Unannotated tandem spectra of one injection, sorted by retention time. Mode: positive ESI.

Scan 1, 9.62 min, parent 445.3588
<pre>
97.102	6,
149.095	100,
150.099	11,
151.073	14,
163.074	7,
165.091	77,
166.095	6,
177.091	12,
189.091	8,
191.108	14,
203.106	10,
205.122	23,
206.125	6,
219.138	7
</pre>

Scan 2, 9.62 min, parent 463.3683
<pre>
149.095	18,
163.110	10,
165.090	100,
166.094	11,
175.110	6,
177.091	16,
189.090	8,
191.106	18,
203.106	14,
205.121	33,
219.138	8,
231.138	11,
233.152	7,
427.359	15
</pre>

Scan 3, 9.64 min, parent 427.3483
<pre>
137.094	7,
149.095	14,
163.111	12,
165.090	100,
166.095	9,
175.111	5,
177.090	18,
187.110	5,
189.089	6,
191.106	20,
203.106	15,
205.122	24,
219.138	5,
231.137	5
</pre>

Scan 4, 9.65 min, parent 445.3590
<pre>
137.095	6,
149.095	22,
165.091	100,
166.092	10,
175.109	5,
177.091	19,
187.110	6,
189.128	6,
191.107	17,
203.107	12,
203.141	6,
205.122	26,
219.136	9,
231.137	8
</pre>

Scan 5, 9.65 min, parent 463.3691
<pre>
149.095	13,
163.111	9,
165.090	100,
166.094	12,
175.111	6,
177.090	16,
189.091	6,
191.106	16,
203.106	15,
205.121	26,
217.121	5,
219.137	9,
231.138	9,
427.356	13
</pre>

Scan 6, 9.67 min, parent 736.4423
<pre>
130.049	5,
162.020	18,
165.091	81,
166.092	5,
179.048	77,
180.050	10,
233.059	35,
234.063	5,
245.057	8,
290.081	7,
291.065	5,
308.091	100,
309.090	18,
310.084	5
</pre>

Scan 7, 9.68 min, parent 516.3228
<pre>
105.032	3,
105.072	4,
132.044	16,
134.059	31,
135.063	5,
160.038	66,
161.043	4,
178.049	100,
179.053	6,
180.062	4,
196.059	22,
201.137	3,
238.070	38,
239.076	5
</pre>

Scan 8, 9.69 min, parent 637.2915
<pre>
147.117	8,
177.053	9,
239.048	8,
337.020	45,
393.085	44,
394.093	7,
469.113	10,
525.184	50,
526.181	15,
527.181	7,
552.276	16,
581.241	100,
582.250	27,
583.245	5
</pre>

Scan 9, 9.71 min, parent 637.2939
<pre>
147.116	9,
189.162	4,
239.047	6,
337.024	43,
338.027	5,
393.085	49,
394.091	10,
469.118	11,
525.181	43,
526.184	12,
552.273	6,
581.242	100,
582.246	30,
583.247	6
</pre>

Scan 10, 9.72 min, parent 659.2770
<pre>
193.077	5,
197.078	4,
204.155	3,
381.295	4,
537.247	4,
659.286	100
</pre>

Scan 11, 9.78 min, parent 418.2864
<pre>
108.045	21,
134.024	16,
136.039	100,
137.040	13,
152.035	40,
153.040	18,
154.047	29,
180.026	21,
218.081	10,
222.074	11,
232.096	13,
250.107	13,
264.125	18,
400.283	17
</pre>

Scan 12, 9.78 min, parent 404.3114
<pre>
113.054	6,
119.956	5,
120.081	100,
121.082	10,
121.948	4,
131.049	5,
135.969	4,
150.957	4,
152.955	5,
166.084	18,
181.061	4,
205.974	4,
262.259	4,
375.959	5
</pre>

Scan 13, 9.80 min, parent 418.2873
<pre>
108.043	12,
110.059	10,
136.039	100,
137.042	10,
152.034	36,
154.050	26,
180.028	9,
204.064	14,
218.083	9,
232.097	11,
236.093	9,
250.108	8,
264.124	9,
400.288	12
</pre>

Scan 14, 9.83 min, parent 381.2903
<pre>
95.048	68,
96.050	9,
98.977	11,
107.083	10,
109.064	8,
113.058	100,
119.084	7,
121.067	10,
135.080	9,
135.119	11,
137.138	13,
145.098	8,
303.265	14,
363.316	8
</pre>

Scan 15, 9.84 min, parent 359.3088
<pre>
81.067	7,
93.068	4,
95.084	100,
96.088	8,
97.099	11,
107.086	5,
109.099	57,
110.103	8,
111.115	10,
123.115	22,
137.131	8,
193.193	4,
263.276	5,
281.283	10
</pre>

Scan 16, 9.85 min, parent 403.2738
<pre>
109.062	23,
113.058	100,
114.057	23,
115.965	25,
116.970	23,
120.080	28,
121.099	23,
125.019	54,
137.058	40,
151.079	22,
152.954	21,
191.102	23,
267.929	21,
274.937	26
</pre>

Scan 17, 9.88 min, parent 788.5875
<pre>
125.022	6,
184.073	100,
185.076	12,
206.151	6,
236.158	12,
250.176	27,
251.179	10,
266.171	11,
403.283	71,
404.239	5,
404.284	66,
405.289	29,
406.291	8,
785.464	5
</pre>

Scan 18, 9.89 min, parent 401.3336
<pre>
109.063	3,
137.059	100,
138.062	9,
149.096	2,
151.073	4,
163.074	12,
177.090	33,
178.094	3,
191.105	12
</pre>

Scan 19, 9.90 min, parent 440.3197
<pre>
135.116	2,
158.033	27,
159.037	4,
160.045	3,
191.003	1,
193.084	2,
199.072	3,
213.092	1,
303.270	2,
305.281	14,
306.281	3,
422.315	2,
438.203	1,
440.326	100
</pre>

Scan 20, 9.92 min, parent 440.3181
<pre>
109.098	4,
137.057	7,
158.033	100,
159.038	8,
160.047	9,
165.093	3,
175.004	3,
176.043	5,
199.071	10,
200.081	3,
305.282	44,
306.285	11,
307.291	3,
438.207	3
</pre>

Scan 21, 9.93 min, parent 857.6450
<pre>
440.326	86,
441.333	100,
442.335	19,
598.418	3
</pre>

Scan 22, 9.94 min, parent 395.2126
<pre>
116.978	23,
143.000	28,
148.961	28,
157.014	23,
158.996	22,
173.009	24,
174.987	100,
177.003	30,
181.053	22,
185.010	37,
189.005	96,
190.999	38,
195.065	23,
203.020	22
</pre>

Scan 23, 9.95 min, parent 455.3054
<pre>
85.026	5,
123.043	6,
123.078	5,
144.014	4,
165.092	4,
173.021	100,
174.015	7,
181.081	7,
193.084	5,
199.056	4,
265.142	5,
305.283	4,
437.305	7,
455.311	18
</pre>

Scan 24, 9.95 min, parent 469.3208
<pre>
123.040	3,
181.084	3,
187.036	100,
188.038	11,
193.041	2,
196.071	2,
197.063	4,
209.073	2,
213.085	4,
261.156	2,
283.116	2,
319.262	3,
353.153	3,
466.334	3
</pre>

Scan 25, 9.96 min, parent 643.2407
<pre>
129.067	48,
153.088	57,
195.099	74,
203.129	52,
208.063	60,
209.082	84,
285.067	49,
291.186	100,
331.212	48,
339.150	58,
640.425	59,
641.361	51,
641.424	57,
641.478	62
</pre>

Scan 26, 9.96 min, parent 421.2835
<pre>
136.039	100,
137.044	22,
137.057	23,
152.035	38,
154.049	17,
177.089	18,
180.026	14,
206.082	14,
218.081	13,
250.111	14,
331.216	24,
401.287	14,
401.341	17,
419.293	14
</pre>

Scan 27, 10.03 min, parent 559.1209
<pre>
223.062	46,
224.065	69,
225.039	62,
225.062	100,
226.048	61,
227.041	49,
285.013	74,
286.007	53,
287.006	68,
299.066	58,
300.062	67,
301.062	70,
357.069	83,
358.066	54
</pre>

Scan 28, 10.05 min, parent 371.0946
<pre>
167.055	12,
169.034	9,
266.999	36,
267.999	7,
268.978	42,
269.982	9,
281.052	12,
283.030	17,
285.010	100,
286.009	22,
287.005	8,
299.061	43,
300.062	13,
303.019	17
</pre>

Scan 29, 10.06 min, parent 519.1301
<pre>
147.060	7,
149.042	11,
167.053	55,
225.046	18,
239.093	12,
281.053	15,
299.061	100,
300.060	31,
301.060	19,
326.964	7,
344.976	29,
345.979	8,
415.038	8,
517.386	10
</pre>

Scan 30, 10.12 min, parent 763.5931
<pre>
125.018	2,
184.072	12,
236.162	3,
250.175	9,
309.259	3,
355.268	3,
357.279	3,
379.282	100,
380.286	21,
381.290	4,
405.298	2,
407.313	53,
408.318	13,
409.320	2
</pre>

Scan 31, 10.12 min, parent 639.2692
<pre>
237.143	5,
281.124	5,
379.280	6,
465.226	16,
466.232	11,
480.248	11,
481.246	5,
503.225	6,
504.243	4,
565.244	100,
566.251	36,
580.273	11,
581.277	8,
607.257	10
</pre>

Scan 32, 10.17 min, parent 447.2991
<pre>
95.081	6,
149.019	8,
149.096	100,
149.131	7,
150.103	8,
165.092	20,
178.058	5,
191.106	8,
195.092	7,
205.127	6,
231.056	6,
243.065	6,
299.073	5,
359.186	5
</pre>

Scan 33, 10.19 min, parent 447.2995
<pre>
105.063	10,
119.085	9,
121.098	20,
123.042	8,
135.082	8,
136.037	8,
149.095	100,
150.102	15,
165.091	11,
177.161	8,
191.110	7,
225.041	8,
387.285	23,
388.293	10
</pre>

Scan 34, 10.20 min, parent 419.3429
<pre>
109.065	4,
123.043	3,
136.050	10,
137.059	100,
138.065	19,
149.095	3,
150.066	5,
161.131	3,
163.075	17,
177.090	95,
178.093	10,
191.106	29,
255.213	4,
400.334	5
</pre>

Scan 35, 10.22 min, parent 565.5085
<pre>
95.083	17,
109.099	20,
121.100	26,
135.116	33,
139.111	15,
149.131	28,
153.126	15,
163.147	21,
177.163	18,
191.179	13,
247.242	62,
265.252	100,
266.255	17,
529.498	11
</pre>

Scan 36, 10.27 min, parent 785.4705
<pre>
184.073	100,
185.083	5,
317.210	7,
381.298	4,
405.300	23,
406.322	5,
423.336	4,
447.307	8,
491.262	37,
492.263	18,
535.289	18,
783.460	11,
783.521	6,
783.570	4
</pre>

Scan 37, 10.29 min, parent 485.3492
<pre>
179.098	18,
195.067	18,
209.076	28,
255.225	18,
267.119	20,
339.216	18,
482.350	21,
483.348	100
</pre>

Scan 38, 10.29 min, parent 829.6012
<pre>
123.040	4,
184.074	2,
195.100	3,
211.098	2,
369.189	3,
387.298	4,
403.286	2,
405.294	8,
406.297	7,
447.308	100,
448.309	35,
449.308	4,
485.361	2,
827.499	3
</pre>

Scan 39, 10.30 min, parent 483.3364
<pre>
95.087	12,
99.030	16,
137.055	14,
144.106	16,
153.995	14,
161.136	15,
177.017	12,
178.038	12,
181.087	16,
241.039	15,
262.071	13,
283.266	18,
481.208	17,
481.359	100
</pre>

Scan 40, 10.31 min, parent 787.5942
<pre>
184.072	38,
402.305	2,
403.283	4,
405.297	100,
406.300	26,
407.313	4,
785.151	2,
785.480	15
</pre>

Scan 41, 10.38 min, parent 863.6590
<pre>
405.297	11,
406.298	2,
481.365	100,
482.370	27,
483.371	7,
485.365	3
</pre>

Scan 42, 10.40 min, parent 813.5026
<pre>
95.085	3,
127.036	3,
184.075	21,
185.077	3,
195.100	4,
335.257	3,
405.298	10,
406.301	6,
433.322	3,
519.292	17,
520.289	4,
535.283	10,
536.294	5,
813.515	100
</pre>

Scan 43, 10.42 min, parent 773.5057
<pre>
133.100	23,
147.115	28,
159.114	16,
161.132	29,
173.130	17,
175.148	15,
241.194	37,
259.207	65,
261.219	16,
333.244	48,
335.259	86,
336.259	19,
611.466	100,
612.468	30
</pre>

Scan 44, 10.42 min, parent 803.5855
<pre>
184.074	3,
285.244	3,
361.264	4,
405.297	70,
406.299	14,
419.312	2,
420.280	2,
421.213	3,
421.293	100,
422.292	22,
423.296	3
</pre>

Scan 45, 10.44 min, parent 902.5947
<pre>
201.159	6,
236.100	5,
311.239	4,
321.255	5,
339.268	12,
340.275	4,
357.276	7,
375.282	4,
405.299	4,
492.310	100,
493.314	31,
508.312	5,
509.303	4,
884.598	4
</pre>

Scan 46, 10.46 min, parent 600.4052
<pre>
145.100	22,
163.109	13,
165.089	46,
181.118	18,
190.134	13,
203.141	19,
207.136	14,
221.154	100,
299.201	15,
313.215	17,
340.238	34,
341.240	13,
365.251	13,
440.288	19
</pre>

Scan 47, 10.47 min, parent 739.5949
<pre>
107.075	6,
120.960	6,
165.086	7,
179.040	6,
197.081	7,
251.125	7,
339.180	6,
341.312	10,
343.272	9,
355.183	10,
367.168	6,
381.297	100,
382.302	21,
383.307	8
</pre>

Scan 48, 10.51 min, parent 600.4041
<pre>
145.100	13,
163.111	9,
165.090	56,
171.117	10,
181.122	15,
203.142	27,
221.153	100,
222.156	14,
247.169	16,
287.200	14,
299.202	11,
340.239	17,
352.238	11,
440.292	12
</pre>

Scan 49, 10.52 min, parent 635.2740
<pre>
181.119	5,
221.146	5,
285.096	6,
473.210	7,
476.216	8,
487.204	6,
547.274	20,
548.271	5,
575.263	100,
576.265	39,
602.263	7,
607.290	11,
608.294	7,
633.471	7
</pre>

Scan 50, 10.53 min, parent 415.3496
<pre>
123.078	7,
135.078	4,
150.059	2,
151.075	100,
152.082	5,
161.133	13,
165.091	5,
177.088	10,
191.105	21,
205.123	8,
255.210	9,
273.222	12,
274.218	4,
317.174	3
</pre>

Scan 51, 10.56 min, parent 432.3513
<pre>
150.066	32,
151.074	100,
152.081	20,
164.083	6,
175.074	5,
177.089	5,
189.092	3,
191.106	32,
192.110	7,
203.106	2,
205.123	3,
414.348	57,
415.352	11,
416.359	3
</pre>

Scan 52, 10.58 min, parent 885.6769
<pre>
172.048	2,
305.280	2,
454.341	100,
455.345	28,
456.346	3,
885.688	8
</pre>

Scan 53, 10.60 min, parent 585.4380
<pre>
109.098	100,
119.081	56,
121.100	66,
133.100	77,
135.114	55,
145.101	88,
147.115	64,
159.116	48,
173.130	62,
175.148	67,
261.224	61,
335.258	59,
493.410	48,
558.021	61
</pre>

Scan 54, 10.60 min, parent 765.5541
<pre>
245.150	6,
247.170	5,
309.256	17,
337.253	14,
338.255	4,
339.269	7,
355.262	56,
356.266	16,
357.278	100,
358.280	20,
373.272	16,
374.279	4,
729.543	14,
730.547	8
</pre>

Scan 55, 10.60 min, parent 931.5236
<pre>
307.225	11,
347.097	9,
405.133	7,
413.291	7,
454.339	16,
469.337	7,
491.271	15,
498.284	7,
653.316	100,
654.323	30,
681.346	45,
682.345	26,
769.476	25,
929.499	8
</pre>

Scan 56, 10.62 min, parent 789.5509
<pre>
184.073	93,
185.075	16,
337.242	3,
395.254	11,
396.252	3,
397.276	5,
407.309	21,
408.303	4,
440.252	3,
526.506	3,
771.566	3,
773.574	3,
787.547	85,
789.562	100
</pre>

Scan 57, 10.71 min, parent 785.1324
<pre>
123.079	2,
124.998	4,
146.935	2,
184.072	100,
185.075	8,
270.285	2,
298.272	4,
335.254	5,
349.241	2,
524.504	19,
525.506	6,
526.514	4
</pre>

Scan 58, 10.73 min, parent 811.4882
<pre>
175.151	4,
184.072	45,
315.200	11,
357.270	5,
381.314	8,
399.316	10,
400.336	4,
519.296	17,
520.292	5,
520.315	5,
533.272	13,
773.615	7,
808.545	4,
811.498	100
</pre>

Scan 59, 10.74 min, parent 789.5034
<pre>
184.072	100,
219.174	93,
220.177	24,
275.199	36,
276.203	12,
335.258	98,
336.262	33,
349.234	19,
407.312	7,
609.450	35,
610.452	20,
786.139	7,
787.142	10,
787.555	9
</pre>

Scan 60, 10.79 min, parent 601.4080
<pre>
119.083	17,
165.090	51,
171.117	17,
181.119	21,
203.141	33,
209.134	14,
221.153	100,
222.155	20,
247.168	19,
287.200	18,
325.214	15,
340.241	24,
352.239	14,
440.290	21
</pre>

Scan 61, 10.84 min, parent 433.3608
<pre>
123.080	4,
151.074	100,
152.077	10,
177.089	4,
191.106	14,
192.110	2,
205.121	3
</pre>

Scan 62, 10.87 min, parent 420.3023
<pre>
95.082	6,
108.042	16,
110.058	4,
136.038	100,
137.039	8,
138.046	5,
206.084	5,
220.094	5,
255.212	4,
267.266	10,
376.321	6,
402.305	16,
403.310	6,
420.307	61
</pre>

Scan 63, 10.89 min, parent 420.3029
<pre>
108.042	18,
109.100	3,
110.058	6,
136.038	100,
137.043	7,
138.053	5,
154.048	9,
206.075	3,
234.109	3,
248.127	4,
267.266	3,
376.320	6,
402.299	18,
403.309	3
</pre>

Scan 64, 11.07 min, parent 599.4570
<pre>
157.099	18,
159.115	30,
160.086	16,
165.090	33,
183.118	15,
185.134	17,
197.128	15,
203.141	24,
221.152	100,
222.154	17,
247.173	17,
337.210	14,
340.238	17,
352.233	25
</pre>

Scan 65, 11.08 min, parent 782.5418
<pre>
126.023	16,
135.113	12,
142.939	9,
167.065	8,
184.072	86,
208.064	9,
215.179	9,
229.161	9,
339.267	36,
357.288	8,
464.283	100,
465.285	43,
466.286	9,
524.506	9
</pre>

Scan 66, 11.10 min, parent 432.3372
<pre>
120.079	100,
121.082	5,
145.095	6,
149.057	11,
151.076	5,
161.983	4,
166.087	22,
167.089	8,
229.000	4,
241.931	5,
252.087	5
</pre>

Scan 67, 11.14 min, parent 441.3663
<pre>
109.103	45,
133.098	47,
135.113	76,
149.133	67,
181.088	52,
191.178	100,
213.160	43,
234.191	50,
235.164	47,
288.236	70,
294.313	48,
303.228	88,
309.169	44,
439.304	47
</pre>

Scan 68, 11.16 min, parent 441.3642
<pre>
95.084	22,
121.100	31,
133.101	26,
135.114	34,
145.098	31,
147.116	33,
149.096	32,
161.129	27,
175.147	19,
177.162	31,
191.178	28,
233.187	24,
235.166	49,
287.236	100
</pre>

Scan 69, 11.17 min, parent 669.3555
<pre>
139.078	5,
262.120	5,
286.027	25,
306.280	100,
307.258	5,
307.283	11,
311.069	4,
318.054	18,
346.087	5,
364.096	9,
366.093	4,
500.445	4,
539.990	4,
622.027	10
</pre>

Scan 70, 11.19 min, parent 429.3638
<pre>
137.095	8,
151.075	7,
163.070	2,
164.081	3,
165.091	100,
166.092	10,
167.096	2,
177.089	4,
191.108	3,
205.123	11
</pre>

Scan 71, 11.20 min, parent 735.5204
<pre>
165.020	6,
184.074	9,
277.181	7,
592.434	100,
593.374	6,
593.432	38,
610.445	56,
611.441	35,
625.431	8,
717.516	57,
718.533	25,
719.519	10,
733.430	6,
733.502	6
</pre>

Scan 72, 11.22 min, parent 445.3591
<pre>
149.093	5,
163.111	5,
164.082	20,
165.090	100,
166.094	10,
177.091	10,
187.113	4,
189.089	3,
191.107	8,
203.105	6,
205.120	16,
427.354	3,
428.365	29,
429.367	8
</pre>

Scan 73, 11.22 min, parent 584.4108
<pre>
119.085	6,
145.100	10,
159.114	5,
165.089	10,
171.116	10,
183.116	5,
203.141	5,
221.154	13,
299.139	100,
300.142	19,
352.240	5,
491.351	6,
504.352	5,
558.026	5
</pre>

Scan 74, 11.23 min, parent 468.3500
<pre>
186.064	21,
187.038	7,
187.064	6,
215.177	5,
291.150	5,
305.281	26,
306.281	9,
431.250	5,
468.356	100
</pre>

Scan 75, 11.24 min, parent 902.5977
<pre>
321.258	5,
339.267	15,
340.271	3,
357.279	6,
358.281	3,
492.309	100,
493.314	34,
494.313	5,
510.323	5,
511.320	2,
848.583	5,
866.597	3,
884.605	4,
902.610	3
</pre>

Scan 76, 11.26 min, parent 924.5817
<pre>
183.068	2,
295.168	2,
327.150	2,
335.179	2,
396.235	2,
469.272	2,
481.245	2,
532.301	5,
906.597	2,
922.011	7,
922.998	5,
924.595	100
</pre>

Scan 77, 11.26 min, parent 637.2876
<pre>
459.217	5,
473.237	5,
485.225	6,
486.205	6,
503.250	8,
531.244	7,
549.285	8,
559.269	100,
560.274	38,
561.279	9,
587.260	26,
588.262	17,
619.289	61,
620.294	27
</pre>

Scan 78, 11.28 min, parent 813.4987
<pre>
91.053	6,
180.102	19,
184.071	100,
277.218	5,
303.171	10,
304.178	7,
339.288	14,
468.364	5,
519.295	49,
520.302	9,
535.296	29,
536.288	5,
550.504	6,
811.458	6
</pre>

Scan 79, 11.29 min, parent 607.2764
<pre>
121.096	6,
265.013	5,
459.211	9,
460.224	9,
461.213	16,
473.222	6,
505.216	11,
519.245	6,
533.252	5,
547.272	100,
548.277	47,
550.285	9,
575.258	14,
576.265	5
</pre>

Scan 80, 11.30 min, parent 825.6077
<pre>
163.155	4,
227.181	4,
253.193	4,
255.208	5,
289.215	4,
357.280	14,
395.290	4,
397.308	100,
398.311	28,
399.328	4,
423.308	41,
424.315	6,
425.310	4,
437.191	4
</pre>

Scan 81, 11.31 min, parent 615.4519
<pre>
171.116	8,
199.113	6,
317.215	8,
333.166	5,
335.221	34,
336.221	10,
349.159	6,
615.456	100
</pre>

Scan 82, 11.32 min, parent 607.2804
<pre>
447.217	4,
459.218	7,
460.224	10,
461.231	13,
462.235	4,
473.233	4,
505.224	5,
519.240	5,
547.270	100,
548.274	40,
549.277	8,
575.265	6,
578.251	4,
579.297	5
</pre>

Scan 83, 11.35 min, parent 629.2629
<pre>
95.086	4,
122.030	4,
123.038	4,
195.101	3,
215.184	5,
257.153	3,
277.205	4,
517.361	4,
517.390	5,
627.466	6,
629.271	100
</pre>

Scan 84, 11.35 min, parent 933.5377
<pre>
152.118	28,
211.056	28,
211.097	30,
277.215	56,
313.155	28,
313.276	52,
351.248	32,
523.229	29,
589.482	100,
590.484	28,
607.286	33,
629.260	45,
655.335	65,
931.614	34
</pre>

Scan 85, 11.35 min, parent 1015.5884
<pre>
293.146	2,
607.304	5,
608.290	3,
629.274	100,
630.277	44,
631.278	11
</pre>

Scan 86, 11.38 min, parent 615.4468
<pre>
245.154	18,
317.216	32,
319.229	22,
329.238	36,
335.222	100,
336.224	30,
337.232	68,
339.257	21,
558.020	18,
595.427	46,
596.445	16,
597.455	20,
613.444	56,
613.489	24
</pre>

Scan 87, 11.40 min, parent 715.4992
<pre>
123.039	12,
184.072	8,
255.117	9,
283.113	6,
333.199	6,
333.245	9,
357.234	12,
367.175	6,
417.268	13,
435.271	100,
436.276	22,
713.356	6,
713.432	7,
713.526	7
</pre>

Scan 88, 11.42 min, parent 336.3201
<pre>
95.083	33,
98.057	60,
107.081	19,
109.099	19,
137.124	15,
140.106	26,
154.120	18,
168.134	38,
182.153	24,
196.168	27,
212.230	17,
268.297	15,
277.149	16,
280.262	100
</pre>

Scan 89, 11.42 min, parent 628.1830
<pre>
223.063	68,
224.062	13,
225.043	45,
281.050	10,
285.009	54,
286.009	13,
299.061	65,
300.061	15,
355.069	100,
356.070	39,
357.065	21,
359.028	29,
360.026	9,
371.103	15
</pre>

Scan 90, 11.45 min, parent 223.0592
<pre>
96.934	6,
140.948	6,
155.018	9,
169.032	24,
171.019	7,
191.001	67,
192.001	23,
196.976	6,
207.032	74,
208.034	15,
209.011	100,
210.011	18,
211.005	7,
214.985	13
</pre>

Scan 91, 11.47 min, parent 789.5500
<pre>
179.142	4,
184.073	100,
185.078	5,
219.179	3,
275.193	3,
337.273	4,
357.284	7,
358.286	5,
397.269	27,
398.273	7,
415.281	22,
416.287	14,
611.481	4,
787.609	4
</pre>

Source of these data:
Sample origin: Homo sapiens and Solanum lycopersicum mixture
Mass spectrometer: maXis
Preparation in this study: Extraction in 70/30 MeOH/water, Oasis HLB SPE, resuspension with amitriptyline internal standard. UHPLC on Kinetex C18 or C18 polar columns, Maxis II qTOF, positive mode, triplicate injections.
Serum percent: 25
Extract: 70/30 methanol/water, SPE Oasis HLB
Material: mixture of human serum (NIST SRM 1950), human fecal extracts and tomato seedling extract
Dataset: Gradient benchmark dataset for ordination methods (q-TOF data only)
